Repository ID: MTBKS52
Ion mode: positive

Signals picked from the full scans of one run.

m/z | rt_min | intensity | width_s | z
158.968 | 0.22 | 1.5e2 | 12 | -
151.040 | 0.70 | 3.7e2 | 4 | -
200.979 | 0.70 | 3.3e2 | 4 | -
225.994 | 0.70 | 3.0e2 | 3 | -
224.997 | 0.70 | 2.8e2 | 2 | -
128.025 | 0.70 | 2.1e2 | 5 | -
384.936 | 0.70 | 1.3e2 | 3 | -
114.992 | 0.70 | 1.3e2 | 4 | -
202.979 | 0.70 | 1.2e2 | 3 | -
110.004 | 0.71 | 1.0e3 | 3 | -
223.993 | 0.71 | 7.4e2 | 4 | -
140.967 | 0.71 | 3.9e2 | 5 | -
111.015 | 0.71 | 3.8e2 | 4 | -
112.011 | 0.71 | 3.5e2 | 5 | -
382.936 | 0.71 | 2.1e2 | 3 | -
182.969 | 0.71 | 2.0e2 | 3 | -
255.948 | 0.71 | 1.4e2 | 4 | -
638.894 | 0.71 | 1.1e2 | 4 | -
610.732 | 0.77 | 3.2e2 | 3 | -
1031.551 | 0.77 | 1.1e2 | 3 | -
274.882 | 0.78 | 3.8e2 | 3 | -
528.769 | 0.78 | 3.3e2 | 3 | -
546.740 | 0.78 | 3.1e2 | 4 | -
290.848 | 0.79 | 3.7e3 | 3 | -
542.742 | 0.79 | 2.4e3 | 3 | 1
458.777 | 0.79 | 1.5e3 | 3 | -
122.927 | 0.79 | 1.1e3 | 4 | -
710.676 | 0.79 | 4.5e2 | 3 | -
878.593 | 0.79 | 3.2e2 | 3 | -
712.672 | 0.79 | 3.1e2 | 3 | -
796.638 | 0.79 | 2.9e2 | 3 | -
291.861 | 0.79 | 1.8e2 | 3 | -
1122.487 | 0.79 | 1.2e2 | 3 | -
1116.576 | 0.79 | 1.1e2 | 3 | -
206.884 | 0.79 | 2.1e3 | 2 | -
208.891 | 0.79 | 7.8e2 | 3 | -
374.818 | 0.79 | 2.6e2 | 3 | -
124.928 | 0.79 | 2.3e2 | 4 | -
778.648 | 0.79 | 2.1e2 | 3 | -
294.854 | 0.79 | 1.9e2 | 3 | -
